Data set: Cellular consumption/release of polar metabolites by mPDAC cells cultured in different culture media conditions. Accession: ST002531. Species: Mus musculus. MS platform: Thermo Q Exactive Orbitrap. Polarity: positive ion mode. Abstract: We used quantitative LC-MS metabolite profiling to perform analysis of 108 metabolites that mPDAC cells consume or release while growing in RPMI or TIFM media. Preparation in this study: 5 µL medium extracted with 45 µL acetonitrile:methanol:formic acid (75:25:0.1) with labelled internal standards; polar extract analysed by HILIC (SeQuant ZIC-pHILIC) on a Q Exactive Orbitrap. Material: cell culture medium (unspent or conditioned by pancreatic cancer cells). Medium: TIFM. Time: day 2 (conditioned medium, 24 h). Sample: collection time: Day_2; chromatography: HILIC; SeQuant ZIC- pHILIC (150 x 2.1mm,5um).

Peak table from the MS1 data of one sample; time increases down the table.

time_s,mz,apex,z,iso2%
789,220.926,6.6e4,-,-
789,268.105,5.0e4,-,-
789,402.877,3.9e4,-,-
790,356.373,9.6e4,-,-
790,239.150,6.3e4,-,-
790,212.165,6.1e4,-,-
790,275.278,4.6e4,-,-
791,189.135,2.3e5,-,-
791,164.931,1.0e5,-,-
791,212.085,9.1e4,-,-
791,138.059,7.9e4,-,-
791,213.124,4.8e4,-,-
791,284.198,4.6e4,-,-
791,216.124,4.1e4,-,-
793,229.132,6.0e4,-,-
793,250.192,5.2e4,-,-
793,142.123,4.7e4,-,-
793,360.181,4.2e4,-,-
793,253.192,4.0e4,-,-
794,144.102,3.8e5,-,-
794,188.129,7.2e4,-,-
794,144.604,5.9e4,-,-
794,144.928,5.6e4,-,-
794,245.150,5.0e4,-,-
794,188.958,4.8e4,-,-
794,335.036,4.8e4,-,-
794,138.128,4.5e4,-,-
794,198.124,4.3e4,-,-
795,438.150,1.9e5,-,-
795,326.197,7.0e4,-,-
795,228.233,4.8e4,-,-
796,460.132,4.5e4,-,-
796,155.082,4.1e4,-,-
797,202.108,4.7e4,-,-
799,141.103,3.9e4,-,-
800,196.159,2.3e5,-,-
800,396.917,4.2e4,-,-
800,274.937,4.0e4,-,-
801,164.113,6.7e4,-,-
801,153.108,5.1e4,-,-
801,638.016,4.7e4,-,-
801,156.102,4.3e4,-,-
802,183.975,5.9e4,-,-
802,159.077,4.8e4,-,-
804,162.097,6.0e5,-,-
804,239.150,5.0e4,-,-
804,344.229,4.4e4,-,-
805,320.215,1.5e5,-,-
805,157.081,1.3e5,-,-
805,161.129,9.5e4,-,-
806,168.152,1.7e5,-,-
806,244.119,6.4e4,-,-
806,104.067,5.1e4,-,-
806,137.083,4.7e4,-,-
807,137.071,6.8e4,-,-
808,180.045,7.8e4,-,-
810,176.092,5.7e4,-,-
813,163.108,8.5e4,-,-
813,180.087,5.0e4,-,-
813,106.046,4.4e4,-,-
818,262.125,6.1e4,-,-
819,176.104,5.6e4,-,-
821,105.043,8.5e5,-,-
821,316.189,8.0e4,-,-
822,116.071,8.1e5,-,-
822,137.071,3.1e5,1,-
822,330.203,4.4e4,-,-
822,82.048,4.1e4,-,-
823,261.122,4.6e5,-,-
823,302.148,8.6e4,-,-
824,203.956,4.0e4,-,-
827,360.324,6.8e4,-,-
827,138.059,6.1e4,-,-
827,335.159,4.8e4,-,-
828,193.095,4.2e4,-,-
830,137.071,3.1e5,-,-
830,162.077,5.0e4,-,-
831,424.046,3.9e4,-,-
833,104.075,5.0e4,-,-
833,422.870,3.9e4,-,-
834,84.081,1.6e5,-,-
834,212.087,6.1e4,-,-
835,189.149,4.4e4,-,-
836,130.080,6.0e4,-,-
836,79.990,4.6e4,-,-
838,212.085,9.2e4,-,-
838,141.103,4.0e4,-,-
839,100.076,4.2e4,-,-
839,500.891,4.0e4,-,-
839,140.082,4.0e4,-,-
840,424.005,7.9e4,-,-
840,159.501,6.9e4,-,-
840,235.081,4.5e4,-,-
840,147.091,4.2e4,-,-
840,374.904,4.1e4,-,-
841,135.123,8.5e4,-,-
841,89.098,5.2e4,-,-
841,155.138,4.1e4,-,-
842,212.106,8.8e4,-,-
842,131.163,6.3e4,-,-
